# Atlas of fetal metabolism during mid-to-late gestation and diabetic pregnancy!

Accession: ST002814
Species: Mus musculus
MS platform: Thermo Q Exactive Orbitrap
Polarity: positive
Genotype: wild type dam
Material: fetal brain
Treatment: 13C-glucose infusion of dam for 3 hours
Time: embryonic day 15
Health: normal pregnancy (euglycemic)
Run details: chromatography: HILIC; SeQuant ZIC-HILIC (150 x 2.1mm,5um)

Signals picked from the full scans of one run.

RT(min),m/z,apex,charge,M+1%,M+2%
8.32,360.059,2.7e4,-,-,-
8.32,345.140,2.6e4,-,-,-
8.32,416.052,2.3e4,-,-,-
8.37,212.177,1.2e5,-,-,-
8.37,205.081,9.7e4,-,-,-
8.37,188.175,7.4e4,-,-,-
8.37,310.112,6.0e4,-,-,-
8.37,384.055,4.4e4,-,-,-
8.37,276.083,4.1e4,-,-,-
8.37,497.055,4.0e4,-,-,-
8.37,442.184,3.1e4,-,-,-
8.37,288.118,2.1e4,-,-,-
8.42,172.071,9.2e4,-,-,-
8.42,395.108,8.4e4,-,-,-
8.42,630.069,8.3e4,-,-,-
8.42,260.052,7.3e4,-,-,-
8.42,340.027,6.6e4,-,-,-
8.42,230.139,6.0e4,-,-,-
8.42,234.024,5.5e4,-,-,-
8.42,508.108,5.5e4,-,-,-
8.42,347.024,4.6e4,-,-,-
8.42,173.081,3.8e4,-,-,-
8.42,104.084,3.3e4,-,-,-
8.42,332.155,2.9e4,-,-,-
8.42,780.095,2.9e4,-,-,-
8.42,280.102,2.1e4,-,-,-
8.42,189.113,1.9e4,-,-,-
8.42,169.122,1.4e4,-,-,-
8.47,190.107,2.1e5,1,11,-
8.47,342.069,1.9e5,1,11,-
8.47,615.153,1.3e5,1,23,-
8.47,519.177,9.5e4,-,-,-
8.47,423.130,8.7e4,-,-,-
8.47,138.055,4.1e4,-,-,-
8.47,614.107,4.0e4,-,-,-
8.47,613.103,3.9e4,-,-,-
8.47,213.040,3.2e4,-,-,-
8.47,290.019,3.2e4,-,-,-
8.47,536.077,2.9e4,-,-,-
8.47,168.065,2.7e4,-,-,-
8.47,423.182,2.4e4,-,-,-
8.47,147.030,2.1e4,-,-,-
8.47,350.120,1.4e4,-,-,-
8.52,491.031,1.3e5,1,28,13
8.52,450.017,1.1e5,-,-,-
8.52,180.086,9.7e4,-,-,-
8.52,855.063,7.5e4,-,-,-
8.52,255.064,5.9e4,-,-,-
8.52,212.065,5.3e4,-,-,-
8.52,432.049,4.8e4,-,-,-
8.52,422.035,4.0e4,-,-,-
8.52,433.052,3.6e4,-,-,-
8.52,506.013,3.5e4,-,-,-
8.52,308.150,3.2e4,-,-,-
8.52,427.796,2.8e4,-,-,-
8.52,630.131,2.5e4,-,-,-
8.52,197.038,2.1e4,-,-,-
8.52,97.028,2.0e4,-,-,-
8.52,432.236,1.7e4,-,-,-
8.52,168.029,1.6e4,-,-,-
8.57,353.061,2.2e5,-,-,-
8.57,212.062,1.8e5,1,8,-
8.57,749.106,1.6e5,-,-,-
8.57,262.103,1.1e5,1,25,-
8.57,146.027,9.7e4,-,-,-
8.57,466.061,5.0e4,-,-,-
8.57,156.055,4.7e4,-,-,-
8.57,591.038,3.7e4,-,-,-
8.57,308.033,3.1e4,-,-,-
8.57,257.041,3.1e4,-,-,-
8.57,450.004,2.8e4,-,-,-
8.57,422.223,2.6e4,-,-,-
8.57,148.033,2.5e4,-,-,-
8.57,307.943,2.4e4,-,-,-
8.57,272.087,1.7e4,-,-,-
8.63,890.124,7.1e4,-,-,-
8.63,235.092,6.7e4,-,-,-
8.63,156.098,5.5e4,-,-,-
8.63,175.082,4.2e4,-,-,-
8.63,245.042,3.9e4,-,-,-
8.63,212.114,3.7e4,-,-,-
8.63,494.080,3.4e4,-,-,-
8.63,382.133,3.1e4,-,-,-
8.63,141.113,2.2e4,-,-,-
8.63,559.156,1.9e4,-,-,-
8.63,262.068,1.9e4,-,-,-
8.68,241.048,2.1e5,-,-,-
8.68,142.071,2.0e5,-,-,-
8.68,710.073,2.0e5,1,20,-
8.68,142.007,2.0e5,-,-,-
8.68,220.003,1.6e5,-,-,-
8.68,142.031,1.3e5,1,19,-
8.68,851.092,1.1e5,1,24,-
8.68,157.074,8.1e4,-,-,-
8.68,142.034,6.9e4,-,-,-
8.68,449.109,5.7e4,-,-,-
8.68,142.002,5.5e4,-,-,-
8.68,142.048,5.0e4,-,-,-
8.68,156.070,4.4e4,-,-,-
8.68,142.018,4.0e4,-,-,-
8.68,382.066,3.1e4,-,-,-
8.68,469.104,2.7e4,-,-,-
8.68,431.090,2.2e4,-,-,-
8.68,217.081,2.2e4,-,-,-
8.68,520.180,2.1e4,-,-,-
8.68,385.058,1.8e4,-,-,-
8.68,156.090,1.3e4,-,-,-
8.68,116.107,1.2e4,-,-,-
8.73,110.071,2.2e5,1,5,-
8.73,184.047,1.9e5,-,-,-
8.73,212.011,1.5e5,-,-,-
8.73,143.023,9.0e4,-,-,-
8.73,847.120,8.8e4,-,-,-
8.73,343.011,7.7e4,-,-,-
8.73,319.160,7.7e4,-,-,-
8.73,466.019,7.3e4,-,-,-
8.73,587.065,5.8e4,-,-,-
8.73,250.050,5.5e4,-,-,-
8.73,494.132,4.6e4,-,-,-
8.73,728.082,4.1e4,-,-,-
8.73,607.039,3.9e4,-,-,-
8.73,146.165,3.2e4,-,-,-
8.73,179.982,2.7e4,-,-,-
8.73,245.089,2.1e4,-,-,-
8.73,204.134,2.1e4,-,-,-
8.73,312.131,2.0e4,-,-,-
8.73,284.041,1.4e4,-,-,-
8.78,141.980,2.2e5,-,-,-
8.78,305.026,1.7e5,-,-,-
8.78,446.045,1.1e5,-,-,-
8.78,221.076,8.1e4,-,-,-
8.78,142.019,5.9e4,-,-,-
8.78,156.083,4.2e4,-,-,-
8.78,304.160,3.8e4,-,-,-
8.78,232.140,3.6e4,-,-,-
8.78,290.145,3.4e4,-,-,-
8.78,262.026,2.5e4,-,-,-
8.78,205.022,2.3e4,-,-,-
8.78,262.139,2.0e4,-,-,-
8.78,590.127,1.9e4,-,-,-
8.78,209.059,1.9e4,-,-,-
8.78,213.133,1.6e4,-,-,-
8.78,335.102,1.6e4,-,-,-
8.83,349.053,1.4e5,1,18,-
8.83,663.058,1.0e5,-,-,-
8.83,156.128,5.5e4,-,-,-
8.83,212.076,4.3e4,-,-,-
8.83,545.985,3.9e4,-,-,-
8.83,490.072,3.1e4,-,-,-
8.83,233.149,3.1e4,-,-,-
8.83,277.096,2.9e4,-,-,-
8.83,247.139,2.8e4,-,-,-
8.83,219.133,2.7e4,-,-,-
8.83,137.045,2.5e4,-,-,-
8.83,409.120,2.0e4,-,-,-
8.89,335.072,1.4e5,-,-,-
8.89,184.098,9.7e4,-,-,-
8.89,639.123,8.5e4,1,25,-
8.89,142.043,7.8e4,-,-,-
8.89,205.034,4.8e4,-,-,-
8.89,422.977,4.5e4,-,-,-
8.89,403.003,4.0e4,-,-,-
8.89,305.108,2.7e4,-,-,-
8.89,136.097,2.4e4,-,-,-
8.89,156.130,2.3e4,-,-,-
8.94,184.140,1.9e5,-,-,-
8.94,233.112,8.3e4,-,-,-
8.94,465.077,5.6e4,-,-,-
8.94,248.087,5.1e4,-,-,-
8.94,299.969,5.0e4,-,-,-
8.94,502.943,4.1e4,-,-,-
8.94,270.063,3.3e4,-,-,-
8.94,308.037,2.1e4,-,-,-
8.94,89.071,1.9e4,-,-,-
8.94,144.102,1.4e4,-,-,-
8.99,389.130,1.4e5,1,17,-
8.99,379.935,4.7e4,-,-,-
8.99,88.112,4.7e4,-,-,-
8.99,261.984,3.7e4,-,-,-
8.99,522.201,3.2e4,-,-,-
8.99,600.919,2.9e4,-,-,-
8.99,203.130,2.9e4,-,-,-
8.99,457.924,2.2e4,-,-,-
8.99,146.081,2.0e4,-,-,-
8.99,233.058,1.8e4,-,-,-
8.99,359.961,1.8e4,-,-,-
8.99,240.002,1.7e4,-,-,-
8.99,247.093,1.7e4,-,-,-
8.99,198.112,1.6e4,-,-,-
8.99,115.070,1.4e4,-,-,-
9.04,212.059,1.8e5,-,-,-
9.04,212.125,1.5e5,-,-,-
9.04,212.179,1.3e5,1,10,-
9.04,205.081,1.2e5,-,-,-
9.04,402.055,1.2e5,1,23,14
9.04,588.085,1.1e5,-,-,-
9.04,618.072,7.6e4,-,-,-
9.04,459.901,6.5e4,-,-,-
9.04,212.108,5.4e4,-,-,-
9.04,212.138,5.3e4,-,-,-
9.04,308.109,4.8e4,-,-,-
9.04,308.028,4.7e4,-,-,-
9.04,203.022,4.3e4,-,-,-
9.04,137.014,4.2e4,-,-,-
9.04,706.225,3.3e4,-,-,-
9.04,311.089,3.3e4,-,-,-
9.04,207.005,3.2e4,-,-,-
9.04,311.099,2.7e4,-,-,-
9.04,198.124,2.5e4,-,-,-
9.04,198.172,2.3e4,-,-,-
9.04,284.133,2.3e4,-,-,-
9.04,76.021,2.2e4,-,-,-
9.04,244.117,1.9e4,-,-,-
9.04,190.118,1.8e4,-,-,-
9.04,329.156,1.8e4,-,-,-
9.04,337.115,1.6e4,-,-,-
9.04,308.114,1.5e4,-,-,-
9.04,394.188,1.4e4,-,-,-
9.04,238.179,1.4e4,-,-,-
9.04,120.966,1.3e4,-,-,-
9.04,235.169,1.3e4,-,-,-
9.09,213.094,1.0e5,-,-,-
9.09,98.984,6.4e4,-,-,-
9.09,618.198,5.7e4,-,-,-
9.09,228.123,5.0e4,-,-,-
9.09,562.153,4.9e4,-,-,-
9.09,215.102,4.7e4,-,-,-
9.09,706.081,4.6e4,-,-,-
9.09,307.949,4.5e4,-,-,-
9.09,112.051,4.3e4,-,-,-
9.09,152.070,4.2e4,-,-,-
9.09,469.048,4.1e4,-,-,-
9.09,336.893,4.0e4,-,-,-
9.09,545.043,4.0e4,-,-,-
9.09,181.070,3.8e4,-,-,-
9.09,386.145,3.4e4,-,-,-
9.09,285.120,3.4e4,-,-,-
9.09,353.919,3.3e4,-,-,-
9.09,304.059,3.2e4,-,-,-
9.09,109.029,3.2e4,-,-,-
9.09,156.025,3.0e4,-,-,-
9.09,244.066,2.9e4,-,-,-
9.09,84.044,2.7e4,-,-,-
9.09,140.010,2.6e4,-,-,-
9.09,116.011,2.6e4,-,-,-
9.09,333.085,2.6e4,-,-,-
9.09,276.073,2.6e4,-,-,-
9.09,416.859,2.5e4,-,-,-
9.09,249.046,2.5e4,-,-,-
9.09,184.089,2.5e4,-,-,-
9.09,358.875,2.4e4,-,-,-
9.09,433.885,2.2e4,-,-,-
9.09,285.092,2.0e4,-,-,-
9.09,157.097,1.9e4,-,-,-
9.09,346.040,1.7e4,-,-,-
9.09,496.969,1.7e4,-,-,-
9.09,221.024,1.6e4,-,-,-
9.09,77.022,1.5e4,-,-,-
9.09,247.047,1.5e4,-,-,-
9.09,260.044,1.3e4,-,-,-
9.09,216.062,1.3e4,-,-,-
9.15,243.026,2.1e5,1,21,9
9.15,212.129,1.9e5,-,-,-
9.15,212.012,1.8e5,1,9,-
9.15,212.084,1.8e5,-,-,-
9.15,283.018,1.7e5,1,18,12
9.15,194.117,1.1e5,-,-,-
9.15,617.947,8.1e4,-,-,-
9.15,617.822,7.4e4,2,53,-
9.15,109.076,5.5e4,-,-,-
9.15,282.100,5.4e4,-,-,-
9.15,256.927,4.9e4,-,-,-
9.15,203.084,4.6e4,-,-,-
9.15,414.883,4.4e4,-,-,-
9.15,203.042,4.4e4,-,-,-
9.15,212.114,4.3e4,-,-,-
9.15,617.697,4.3e4,-,-,-
9.15,279.685,4.1e4,-,-,-
9.15,212.071,3.7e4,-,-,-
9.15,179.048,3.4e4,-,-,-
9.15,203.061,3.2e4,-,-,-
9.15,278.909,3.2e4,-,-,-
9.15,432.065,3.1e4,-,-,-
9.15,706.368,3.0e4,-,-,-
9.15,198.128,2.7e4,-,-,-
9.15,246.036,2.6e4,-,-,-
9.15,290.170,2.4e4,-,-,-
9.15,193.988,2.3e4,-,-,-
9.15,301.070,1.9e4,-,-,-
9.15,298.992,1.8e4,-,-,-
9.15,220.057,1.8e4,-,-,-
9.15,150.058,1.5e4,-,-,-
9.15,172.110,1.3e4,-,-,-
9.15,401.917,1.1e4,-,-,-
9.20,273.036,1.8e5,-,-,-
9.20,184.138,8.8e4,-,-,-
9.20,308.075,8.7e4,1,26,-
9.20,219.005,7.1e4,-,-,-
9.20,267.056,5.9e4,-,-,-
9.20,291.047,5.7e4,1,32,-
9.20,264.047,5.6e4,-,-,-
9.20,237.015,4.3e4,-,-,-
9.20,308.230,4.0e4,-,-,-
9.20,289.113,3.0e4,-,-,-
9.20,220.008,3.0e4,-,-,-
9.20,618.448,2.5e4,-,-,-
9.20,142.086,2.4e4,-,-,-
9.20,221.011,2.4e4,-,-,-
9.20,287.032,2.2e4,-,-,-
9.20,238.019,2.2e4,-,-,-
9.20,512.947,2.1e4,-,-,-
9.20,286.028,2.1e4,-,-,-
9.20,222.015,2.0e4,-,-,-
9.20,398.992,2.0e4,-,-,-
9.20,289.038,1.9e4,-,-,-
9.20,265.050,1.8e4,-,-,-
9.20,171.137,1.7e4,-,-,-
9.20,281.029,1.5e4,-,-,-
9.20,244.190,1.5e4,-,-,-
9.20,273.953,1.1e4,-,-,-
9.25,313.028,7.0e4,-,-,-
9.25,274.039,6.4e4,-,-,-
9.25,275.043,5.3e4,-,-,-
9.25,212.054,4.9e4,-,-,-
9.25,171.005,4.9e4,-,-,-
9.25,303.047,4.9e4,-,-,-
9.25,176.961,4.8e4,-,-,-
9.25,330.073,3.8e4,-,-,-
9.25,276.046,3.8e4,-,-,-
9.25,321.057,3.7e4,-,-,-
9.25,277.050,3.2e4,-,-,-
9.25,122.081,3.0e4,-,-,-
9.25,347.166,2.9e4,-,-,-
9.25,314.032,2.8e4,-,-,-
9.25,261.120,2.7e4,-,-,-
9.25,302.070,1.6e4,-,-,-
9.25,250.037,1.5e4,-,-,-
9.25,452.320,1.3e4,-,-,-
9.31,231.010,8.7e4,-,-,-
9.31,240.924,3.1e4,-,-,-
9.31,346.124,2.6e4,-,-,-
9.31,332.053,2.1e4,-,-,-
9.31,246.984,1.8e4,-,-,-
9.31,198.943,1.8e4,-,-,-
9.36,292.132,9.2e4,-,-,-
9.36,226.055,6.0e4,-,-,-
9.36,293.136,5.1e4,-,-,-
9.36,205.118,3.7e4,-,-,-
9.36,554.076,1.7e4,-,-,-
9.36,333.059,1.3e4,-,-,-
9.36,186.123,9.5e3,-,-,-
9.41,586.094,2.2e5,-,-,-
9.41,587.097,2.1e5,1,48,29
9.41,590.107,1.3e5,1,15,-
9.41,589.043,6.2e4,1,50,-
9.41,665.037,3.7e4,-,-,-
9.41,319.160,3.4e4,-,-,-
9.41,502.985,2.7e4,-,-,-
9.41,591.049,2.7e4,-,-,-
9.41,567.060,2.6e4,-,-,-
9.41,592.052,2.1e4,-,-,-
9.41,428.078,2.1e4,-,-,-
9.41,337.171,1.5e4,-,-,-
9.41,236.073,1.5e4,-,-,-
9.46,145.133,3.3e4,-,-,-
9.46,684.254,3.2e4,-,-,-
9.46,214.970,2.1e4,-,-,-
9.46,309.165,1.6e4,-,-,-
9.46,681.354,1.4e4,-,-,-
9.51,214.098,1.7e5,-,-,-
9.51,212.105,1.5e5,-,-,-
9.51,260.052,9.7e4,-,-,-
9.51,212.103,8.8e4,-,-,-
9.51,710.506,6.7e4,-,-,-
9.51,605.978,3.5e4,-,-,-
9.51,725.924,3.1e4,1,34,-
9.51,649.021,2.9e4,-,-,-
9.51,596.060,2.5e4,-,-,-
9.51,318.176,2.1e4,-,-,-
9.51,165.113,1.8e4,-,-,-
9.57,621.443,2.0e5,-,-,-
9.57,709.790,1.6e5,-,-,-
9.57,621.568,1.5e5,-,-,-
9.57,546.998,1.1e5,1,26,-
9.57,327.596,1.0e5,2,29,-
9.57,400.243,8.9e4,-,-,-
9.57,627.947,8.6e4,1,25,20
9.57,529.986,5.9e4,-,-,-
9.57,383.216,4.1e4,-,-,-
9.57,426.990,4.1e4,-,-,-
9.57,212.111,3.7e4,-,-,-
9.57,912.003,3.7e4,-,-,-
9.57,235.117,3.6e4,-,-,-
9.57,152.056,3.1e4,-,-,-
9.57,538.082,3.1e4,-,-,-
9.57,596.185,2.9e4,-,-,-
9.57,386.046,2.8e4,-,-,-
9.57,681.210,2.5e4,-,-,-
9.57,97.028,2.2e4,-,-,-
9.57,681.067,2.1e4,-,-,-
